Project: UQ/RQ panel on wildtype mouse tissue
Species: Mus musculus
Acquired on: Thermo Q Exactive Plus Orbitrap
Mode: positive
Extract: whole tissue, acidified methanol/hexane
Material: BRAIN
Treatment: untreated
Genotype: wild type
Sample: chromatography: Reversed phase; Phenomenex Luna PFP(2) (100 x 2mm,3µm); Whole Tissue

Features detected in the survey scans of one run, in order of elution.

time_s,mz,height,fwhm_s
600,820.460,3.8e4,1
600,862.423,3.2e4,5
600,944.561,2.8e4,1
600,785.466,4.0e4,1
600,860.556,8.6e4,2
600,854.427,4.7e4,1
600,851.469,3.1e4,2
600,939.455,3.0e4,7
600,631.563,3.7e4,1
601,990.550,3.5e4,2
601,784.000,2.6e4,1
601,938.438,2.4e4,1
601,940.531,7.0e4,3
601,877.565,3.3e4,1
601,757.564,2.8e4,2
601,870.433,7.0e4,4
601,857.536,2.8e4,1
601,991.542,2.2e4,2
601,883.525,6.8e4,12
601,868.451,5.9e4,4
601,911.573,5.2e4,5
601,851.457,4.2e4,2
601,867.439,4.2e4,2
601,894.469,2.8e4,6
601,835.668,2.8e4,1
601,826.561,2.6e4,2
601,739.534,2.4e4,4
601,831.573,6.2e4,5
601,876.462,6.1e4,2
601,931.534,5.0e4,3
601,938.429,4.7e4,3
601,970.470,3.6e4,2
601,889.596,2.9e4,2
601,843.449,2.8e4,4
601,966.543,4.7e4,4
601,912.594,3.9e4,4
601,933.550,3.7e4,3
601,800.554,3.7e4,2
601,853.460,3.4e4,1
602,878.476,7.6e4,2
602,886.532,7.1e4,2
602,944.443,5.8e4,2
602,869.459,3.7e4,2
602,954.454,3.3e4,2
602,932.525,2.5e4,2
602,996.448,2.5e4,2
602,852.464,8.8e4,2
602,910.558,8.8e4,4
602,861.486,8.5e4,1
602,928.454,7.8e4,2
602,866.442,6.8e4,3
602,929.474,5.6e4,2
602,824.572,5.3e4,3
602,877.472,5.2e4,1
602,934.601,3.7e4,2
602,918.443,3.4e4,2
602,848.653,3.0e4,6
602,902.464,8.4e4,2
602,920.461,5.0e4,2
602,912.424,3.7e4,2
602,874.476,4.5e4,1
602,936.445,2.5e4,2
602,850.463,8.5e4,4
602,795.574,6.7e4,29
602,738.528,4.6e4,6
602,857.529,3.5e4,4
602,912.439,2.7e4,6
602,803.591,8.0e4,3
602,942.489,2.4e4,3
602,889.578,2.6e4,5
602,835.653,2.6e4,2
603,785.497,5.4e4,1
603,822.628,4.5e4,2
603,619.309,3.4e4,2
603,757.574,3.2e4,5
603,860.544,9.3e4,13
603,906.621,3.9e4,1
603,822.604,3.2e4,1
603,900.554,2.8e4,4
603,851.470,3.4e4,2
603,931.520,2.6e4,1
604,905.606,6.9e4,18
604,918.463,2.9e4,2
604,820.531,9.3e4,2
604,798.557,8.8e4,1
604,897.486,5.1e4,4
604,906.648,4.9e4,1
604,980.500,3.7e4,2
604,892.467,3.6e4,2
604,800.465,2.9e4,1
604,874.486,9.1e4,8
604,824.459,7.2e4,2
604,733.571,4.9e4,3
604,925.510,3.4e4,3
604,923.505,3.3e4,2
604,847.517,3.0e4,2
604,778.465,6.3e4,2
604,870.551,4.7e4,2
604,748.310,7.0e4,5
604,811.685,2.9e4,3
